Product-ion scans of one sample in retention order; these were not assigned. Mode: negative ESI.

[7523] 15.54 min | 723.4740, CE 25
152.9941;77 237.2213;50 279.2305;999 415.2230;157 420.4178;62 676.6546;404 677.6572;149

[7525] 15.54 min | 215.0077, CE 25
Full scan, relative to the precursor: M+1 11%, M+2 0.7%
214.9594;6 215.0076;999 215.0571;8

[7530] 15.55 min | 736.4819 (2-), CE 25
108.9284;101 141.3970;105 252.4367;100 279.2305;999 301.5359;648 305.2448;354 309.1143;96 384.6088;118 415.2215;193 932.1436;105

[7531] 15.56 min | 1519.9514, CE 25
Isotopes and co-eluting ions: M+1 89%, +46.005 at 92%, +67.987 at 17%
160.7652;331 197.5701;329 251.2314;352 279.2314;913 301.5433;999 634.1740;321 735.4680;319 925.5139;346 960.9243;348 1011.2688;360

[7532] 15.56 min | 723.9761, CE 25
152.9937;145 218.0503;54 251.9572;56 279.2303;999 280.2332;98 415.2207;161 420.4148;69 421.4268;86 526.1636;57 677.6608;688

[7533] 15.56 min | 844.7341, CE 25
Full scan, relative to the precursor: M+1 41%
110.9307;116 115.9086;130 147.8490;107 148.1501;109 186.9115;132 279.2299;999 339.9883;113 803.6864;123 835.9531;117 841.6101;119

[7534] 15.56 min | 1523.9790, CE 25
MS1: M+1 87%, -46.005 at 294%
78.9571;182 98.2703;139 126.2207;158 152.9938;408 231.4881;157 279.2314;999 307.2634;239 415.2199;297 626.5836;137 694.1274;137

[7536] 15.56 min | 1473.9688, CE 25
78.9572;174 152.9937;339 279.2306;999 305.2460;214 415.2225;419 433.2334;156 441.2378;51 695.4606;189 721.4760;195 1473.9679;64

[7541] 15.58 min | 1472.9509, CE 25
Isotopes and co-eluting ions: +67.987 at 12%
78.9574;133 152.9937;316 279.2306;999 280.2341;338 281.2389;64 415.2234;269 416.2282;105 853.4348;72 854.4391;155 855.4387;97

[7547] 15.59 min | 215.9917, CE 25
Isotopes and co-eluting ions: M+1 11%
144.0072;21 215.9918;999

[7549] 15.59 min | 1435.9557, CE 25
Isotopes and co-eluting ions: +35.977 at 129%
78.9575;254 152.9945;354 267.2324;270 279.2307;999 403.2245;98 415.2206;389 433.2303;180 683.4608;240 695.4603;184 1435.9417;163

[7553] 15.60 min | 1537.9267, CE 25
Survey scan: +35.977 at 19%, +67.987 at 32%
98.2608;48 152.9943;124 279.2308;999 281.2466;40 415.2209;289 853.4406;290 854.4417;73 905.7744;48 1190.2242;57 1469.9340;239

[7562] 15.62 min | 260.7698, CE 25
125.0955;95 126.9031;999 187.0952;190 260.7700;792

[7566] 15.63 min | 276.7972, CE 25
126.9031;441 228.5833;21 228.6049;23 276.7971;999

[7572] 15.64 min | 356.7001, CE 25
126.9032;754 356.6999;999

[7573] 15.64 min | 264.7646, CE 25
96.9582;68 126.9032;999 264.7647;840

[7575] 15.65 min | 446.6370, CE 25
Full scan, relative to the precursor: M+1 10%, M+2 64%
126.9032;999 160.8595;74 160.9928;84 174.9537;108 441.2161;80

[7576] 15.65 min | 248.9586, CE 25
112.9838;999 180.9111;45

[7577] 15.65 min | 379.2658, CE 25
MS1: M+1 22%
115.9914;46 146.9606;68 174.9541;999 181.8664;54 242.9405;109

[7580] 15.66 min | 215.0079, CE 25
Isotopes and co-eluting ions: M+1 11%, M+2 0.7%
214.9592;7 214.9687;5 215.0078;999 215.0464;6 215.0564;7

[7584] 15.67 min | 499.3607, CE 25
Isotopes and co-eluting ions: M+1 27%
97.0639;86 125.0951;918 126.9030;82 187.0955;538 243.1207;434 255.2307;999 261.1328;417 402.8110;73 487.5439;70 499.3568;403

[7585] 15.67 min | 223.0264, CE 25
91.0323;13 144.1149;14 216.1236;18 223.0260;999

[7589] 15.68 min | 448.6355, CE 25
119.7283;68 126.9030;442 193.6026;84 231.4931;76 256.6340;77 299.6530;71 448.6348;999

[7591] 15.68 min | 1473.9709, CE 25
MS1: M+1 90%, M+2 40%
78.9572;178 152.9937;353 279.2305;999 280.2341;111 281.2454;148 305.2460;97 415.2231;423 433.2336;129 695.4600;89 721.4749;92

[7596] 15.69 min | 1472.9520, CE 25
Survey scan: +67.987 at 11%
78.9572;68 152.9936;232 279.2305;999 280.2339;151 281.2462;168 415.2228;285 416.2243;47 853.4363;156 854.4321;65 855.4531;150

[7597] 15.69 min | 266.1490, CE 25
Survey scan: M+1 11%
96.9583;43 126.9034;23 144.8877;22 158.1724;20 168.0308;27 219.8431;85 266.1488;999

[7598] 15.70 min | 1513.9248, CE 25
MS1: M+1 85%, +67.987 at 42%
77.1314;145 78.6602;165 104.7741;148 129.7951;151 172.2665;175 279.2299;772 301.5400;999 415.2194;221

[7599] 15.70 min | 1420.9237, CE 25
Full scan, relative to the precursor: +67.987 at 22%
78.9569;147 152.9937;314 227.1989;272 253.2172;557 279.2310;999 281.2470;269 389.2120;148 415.2202;260 827.4207;191 855.4506;197

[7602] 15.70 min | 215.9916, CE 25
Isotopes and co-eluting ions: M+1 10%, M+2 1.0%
144.0073;22 215.9918;999

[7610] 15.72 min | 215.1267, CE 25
214.9593;5 215.0078;999 215.0468;7 215.0568;9 215.1248;6

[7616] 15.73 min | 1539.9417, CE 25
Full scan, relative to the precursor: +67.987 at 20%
98.2596;208 162.2970;212 193.4011;199 229.2481;220 249.3232;198 250.4571;202 279.2314;999 281.2488;206 297.3407;204 415.2224;401

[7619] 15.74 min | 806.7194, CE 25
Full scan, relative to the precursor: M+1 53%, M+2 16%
126.9035;643 255.2297;999 531.4236;504 628.5121;663 760.6216;794

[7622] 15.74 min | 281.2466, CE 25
281.0163;50 281.1401;58 281.1736;112 281.2105;108 281.2459;999

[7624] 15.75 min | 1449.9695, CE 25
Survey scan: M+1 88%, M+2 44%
78.9572;183 152.9937;335 279.2305;999 281.2462;171 415.2222;404 417.2385;51 433.2327;148 695.4600;196 697.4760;180 1449.9706;77

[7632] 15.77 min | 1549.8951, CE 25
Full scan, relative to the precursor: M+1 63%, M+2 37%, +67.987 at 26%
78.9572;346 152.9939;367 229.7314;208 279.2303;999 280.2334;229 415.2237;398 464.2856;171 623.1456;427 729.5806;195 747.9765;183

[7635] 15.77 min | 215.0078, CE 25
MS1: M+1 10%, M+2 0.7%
214.9590;9 215.0077;999 215.1271;5

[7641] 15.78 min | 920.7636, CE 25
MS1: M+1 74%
115.8866;330 163.9071;411 326.7871;328 327.2299;999 351.0755;375 742.6128;647

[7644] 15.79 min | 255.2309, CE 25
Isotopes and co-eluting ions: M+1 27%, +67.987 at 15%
126.9034;76 144.8831;31 255.2312;999

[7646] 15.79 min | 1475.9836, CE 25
78.9573;198 152.9938;361 279.2308;999 280.2343;104 281.2455;63 307.2621;155 415.2229;383 433.2332;138 695.4609;126 723.4936;125

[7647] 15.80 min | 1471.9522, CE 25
78.9573;54 152.9942;207 279.2307;999 281.2461;253 415.2224;313 417.2388;42 591.2071;43 853.4377;290 855.4482;195 1471.9535;306

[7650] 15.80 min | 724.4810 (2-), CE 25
152.9944;105 228.7677;63 279.2308;999 281.2466;375 415.2226;234 724.4842;74

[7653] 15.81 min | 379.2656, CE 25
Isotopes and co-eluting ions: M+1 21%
95.3334;364 98.2619;448 174.9532;535 188.3332;368 217.7702;373 228.5923;999 267.7873;517 301.5391;612

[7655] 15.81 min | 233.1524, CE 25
97.0640;144 100.9241;136 115.9189;56 116.9190;158 145.9219;82 159.0645;281 176.9408;107 187.9336;60 188.9404;200 233.1526;999

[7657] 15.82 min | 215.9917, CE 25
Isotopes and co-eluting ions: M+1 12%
144.0072;21 215.9917;999

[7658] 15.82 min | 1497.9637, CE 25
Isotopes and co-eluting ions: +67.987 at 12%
78.9576;92 152.9936;339 279.2309;999 280.2364;106 307.2599;172 415.2209;421 480.0228;91 881.4528;145 1157.1863;108 1497.9430;201

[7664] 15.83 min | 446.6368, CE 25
105.3480;86 117.6064;96 126.9034;334 213.6788;92 227.5573;118 227.5790;178 301.5335;133 446.6367;999

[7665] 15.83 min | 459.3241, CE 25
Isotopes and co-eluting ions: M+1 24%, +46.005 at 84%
246.1463;45 292.3316;49 375.9893;50 459.3231;999

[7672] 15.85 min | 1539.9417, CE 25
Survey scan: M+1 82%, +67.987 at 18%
96.5756;236 106.3361;243 110.9302;248 133.6866;300 229.2483;444 279.2301;999 281.2474;308 302.6717;230 415.2229;331 1162.1089;302

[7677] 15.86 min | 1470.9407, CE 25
78.9569;120 104.8950;75 112.0405;85 152.9937;211 279.2310;999 415.2231;151 652.0613;84 853.4308;264

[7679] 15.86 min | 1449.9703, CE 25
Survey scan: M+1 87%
78.9573;188 152.9938;354 279.2308;999 280.2347;70 281.2466;183 415.2228;447 433.2332;146 695.4617;216 697.4772;166 1449.9661;90

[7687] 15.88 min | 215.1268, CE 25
214.9584;6 215.0078;999 215.0467;6 215.0565;8 215.1251;6

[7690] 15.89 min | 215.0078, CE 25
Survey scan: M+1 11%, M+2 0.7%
214.9589;6 215.0078;999 215.0562;8

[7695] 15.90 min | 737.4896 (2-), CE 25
80.8327;66 110.9160;62 152.9945;81 229.3693;106 279.2309;999 281.2466;408 305.2464;246 307.2630;143 415.2227;283 708.9308;71

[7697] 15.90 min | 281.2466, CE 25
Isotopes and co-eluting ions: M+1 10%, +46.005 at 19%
229.7450;30 281.2462;999

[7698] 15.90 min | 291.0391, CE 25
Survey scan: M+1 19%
105.9265;29 188.0138;31 240.8039;30 291.0390;999

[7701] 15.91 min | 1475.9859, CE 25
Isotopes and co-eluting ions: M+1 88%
78.9573;222 152.9939;395 279.2308;999 281.2468;193 305.2464;158 415.2229;414 433.2328;153 695.4618;104 697.4786;111 721.4793;109

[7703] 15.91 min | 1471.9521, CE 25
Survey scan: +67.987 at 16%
78.9573;71 152.9938;178 279.2308;999 280.2340;93 281.2458;199 415.2243;298 853.4272;247 854.4324;115 855.4491;117 1471.9391;145

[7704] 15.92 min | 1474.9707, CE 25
78.9573;185 152.9939;375 255.2313;123 279.2309;999 280.2338;222 281.2463;229 305.2465;112 415.2223;290 433.2334;89 695.4614;73

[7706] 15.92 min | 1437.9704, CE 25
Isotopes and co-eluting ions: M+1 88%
78.9571;261 152.9942;517 267.2318;401 279.2305;999 281.2463;257 403.2224;159 415.2268;453 683.4633;178 697.4743;183 1437.9645;154

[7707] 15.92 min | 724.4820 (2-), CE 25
152.9937;57 228.7764;57 279.2308;999 280.2351;74 281.2458;289 301.5349;48 301.5701;42 415.2211;194 625.0341;41 724.4755;46

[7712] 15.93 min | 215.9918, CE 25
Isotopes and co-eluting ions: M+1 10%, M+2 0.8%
125.8714;9 144.0070;22 157.8609;10 215.9913;999

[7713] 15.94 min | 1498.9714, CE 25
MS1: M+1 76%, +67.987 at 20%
152.9939;256 279.2307;999 281.2461;239 305.2460;142 307.2622;122 415.2235;364 853.4341;132 855.4476;105 879.4446;110 881.4637;86

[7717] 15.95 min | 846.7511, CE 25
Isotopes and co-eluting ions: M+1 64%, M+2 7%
281.2466;999

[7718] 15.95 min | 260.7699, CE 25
125.0954;82 126.9032;999 187.0957;118 260.7698;804

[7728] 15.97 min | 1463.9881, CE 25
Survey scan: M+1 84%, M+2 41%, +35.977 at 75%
78.9573;134 89.9945;118 152.9942;367 279.2305;999 415.2223;370 484.9453;134 695.4547;180 701.2566;142 1205.2494;149 1207.4374;161

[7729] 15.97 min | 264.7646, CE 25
96.9582;74 126.9031;999 264.7648;831

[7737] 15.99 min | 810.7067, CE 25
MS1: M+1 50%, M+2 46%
219.1181;482 222.7735;555 283.2614;999 289.2124;513 344.3209;579 380.1594;608 419.2585;735 723.4901;823

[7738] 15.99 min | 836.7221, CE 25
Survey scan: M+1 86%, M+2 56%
77.1860;165 80.1228;167 83.3533;155 109.2317;170 157.5483;171 301.5491;999 471.2900;200 699.3150;206 728.4703;201

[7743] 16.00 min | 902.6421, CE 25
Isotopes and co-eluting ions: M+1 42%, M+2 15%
126.9031;999 223.1747;136 227.2649;126 383.3752;130 878.3282;124

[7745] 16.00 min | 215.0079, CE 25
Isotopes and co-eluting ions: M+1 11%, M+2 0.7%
214.9590;6 215.0078;999 215.0560;8 215.1273;5

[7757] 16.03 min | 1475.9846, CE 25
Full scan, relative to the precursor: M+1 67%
78.9574;171 152.9939;378 279.2308;999 280.2341;218 281.2465;469 282.2510;125 415.2223;347 417.2375;87 855.4490;170 856.4539;211

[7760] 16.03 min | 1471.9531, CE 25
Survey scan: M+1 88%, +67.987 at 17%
126.0415;112 152.9934;210 279.2305;999 280.2356;133 281.2456;161 415.2218;307 853.4253;160 1052.9581;131 1284.8412;112 1471.9368;150

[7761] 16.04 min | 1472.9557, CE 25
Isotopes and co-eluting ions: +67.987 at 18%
152.9944;214 279.2309;999 280.2350;80 281.2460;273 320.1256;50 415.2222;322 853.4341;177 855.4464;159 1156.2422;51 1472.9501;64

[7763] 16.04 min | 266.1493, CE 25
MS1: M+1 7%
96.9583;41 219.8437;91 266.1491;999

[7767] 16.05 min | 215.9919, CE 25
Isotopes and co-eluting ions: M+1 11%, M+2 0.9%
144.0069;23 215.9919;999

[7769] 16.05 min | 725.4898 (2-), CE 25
152.9938;109 279.2309;782 280.2349;55 281.2463;999 415.2229;259 417.2379;86 725.4898;92

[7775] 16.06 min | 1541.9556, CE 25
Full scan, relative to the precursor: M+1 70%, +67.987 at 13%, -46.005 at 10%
110.9201;483 155.3915;437 160.9406;454 228.2323;422 228.2551;932 279.2313;999 301.5424;939 422.3141;462 855.4340;990 1094.1458;471

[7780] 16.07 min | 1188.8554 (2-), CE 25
152.9934;114 279.2309;774 280.2342;55 281.2464;999 282.2496;55 415.2226;238 417.2397;121 593.3682;50 725.4929;178 725.9872;84

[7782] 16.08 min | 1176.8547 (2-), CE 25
152.9935;139 255.2320;108 279.2309;905 280.2330;153 281.2465;999 282.2505;115 301.5460;113 415.2223;308 417.2374;111 725.4908;177

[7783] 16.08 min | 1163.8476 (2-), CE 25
152.9934;136 255.2319;80 279.2309;792 280.2338;81 281.2466;999 282.2504;87 301.5526;172 415.2249;196 417.2383;114 725.4916;205

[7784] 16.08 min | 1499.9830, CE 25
78.9570;227 129.8550;219 152.9940;279 216.1218;273 229.9410;375 279.2303;999 281.2479;277 309.9684;243 415.2244;378 1206.6324;252

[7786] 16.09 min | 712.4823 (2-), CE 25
98.2556;56 152.9942;169 253.2147;181 255.2311;365 279.2307;999 281.2465;910 391.2235;124 415.2204;195 417.2394;93 712.4874;75

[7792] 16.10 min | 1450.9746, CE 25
78.9574;199 152.9939;384 279.2308;999 280.2345;130 281.2465;208 415.2229;381 417.2357;52 433.2342;139 695.4612;163 697.4764;160

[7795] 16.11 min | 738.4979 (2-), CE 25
152.9936;158 279.2310;999 281.2466;473 301.5401;121 303.2302;58 307.2621;408 309.2765;143 415.2227;259 443.2545;41 738.5003;119

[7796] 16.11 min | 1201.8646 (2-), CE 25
152.9939;125 279.2306;999 280.2337;59 281.2462;886 307.2619;147 309.2773;60 415.2224;340 417.2370;117 725.4884;216 738.4954;120

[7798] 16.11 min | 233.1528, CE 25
97.0639;125 100.9243;177 115.9187;102 116.9189;176 117.9270;95 145.9218;115 159.0643;337 176.9403;146 188.9402;365 233.1527;999

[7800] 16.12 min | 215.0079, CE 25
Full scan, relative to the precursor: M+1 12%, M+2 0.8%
214.9584;9 215.0076;999

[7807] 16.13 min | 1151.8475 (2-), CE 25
152.9940;95 279.2308;918 280.2338;99 281.2466;999 282.2493;93 415.2228;311 417.2376;92 593.3696;49 725.4877;215 725.9895;82

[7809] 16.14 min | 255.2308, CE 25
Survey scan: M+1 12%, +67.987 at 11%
126.9037;73 186.9279;47 255.2312;999

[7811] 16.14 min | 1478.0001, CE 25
78.9572;234 152.9937;410 279.2306;999 280.2340;103 281.2465;228 307.2619;130 415.2226;394 433.2324;142 697.4750;90 723.4913;128

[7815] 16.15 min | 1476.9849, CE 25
78.9571;194 152.9937;410 279.2305;999 280.2331;167 281.2461;322 282.2495;87 305.2462;92 415.2229;424 856.4515;91 857.4509;97

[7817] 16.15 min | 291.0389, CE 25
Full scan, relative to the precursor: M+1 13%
215.7654;29 291.0386;999

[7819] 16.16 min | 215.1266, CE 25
214.9688;6 215.0076;999 215.0466;6 215.0568;9 215.1253;5

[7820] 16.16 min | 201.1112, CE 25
75.0070;36 87.0068;54 112.9377;59 139.0747;79 139.1110;298 157.0851;136 158.8914;226 183.0641;59 183.1008;179 201.1110;999

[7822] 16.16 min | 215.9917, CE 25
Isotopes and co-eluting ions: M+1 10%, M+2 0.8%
125.8712;8 144.0070;21 157.8612;9 215.9915;999

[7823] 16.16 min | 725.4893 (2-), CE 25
152.9939;150 279.2307;939 280.2331;88 281.2463;999 415.2226;255 417.2384;103 725.4913;94

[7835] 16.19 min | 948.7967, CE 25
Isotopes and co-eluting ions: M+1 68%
127.9375;41 229.1941;56 283.2404;311 327.2307;999 327.2745;53

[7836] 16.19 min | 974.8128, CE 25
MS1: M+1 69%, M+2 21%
107.9700;137 110.9219;134 156.0038;130 280.3399;144 283.2410;240 327.2306;999 382.2291;157 382.8526;138

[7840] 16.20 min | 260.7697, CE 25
125.0954;76 126.9032;999 187.0958;229 260.7701;872

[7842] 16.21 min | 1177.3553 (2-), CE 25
152.9940;135 255.2301;64 279.2309;999 280.2341;163 281.2466;963 415.2226;335 417.2382;117 724.9767;109 725.4862;330 725.9876;84

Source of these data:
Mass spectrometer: Thermo Q Exactive Plus Orbitrap
Sample: run type: pooled QC; method: negative mode, reversed phase C18; chromatography: Reversed phase; ACQUITY UPLC CSH C18 (100 x 2.1mm,1.7um); material: Liver
Title: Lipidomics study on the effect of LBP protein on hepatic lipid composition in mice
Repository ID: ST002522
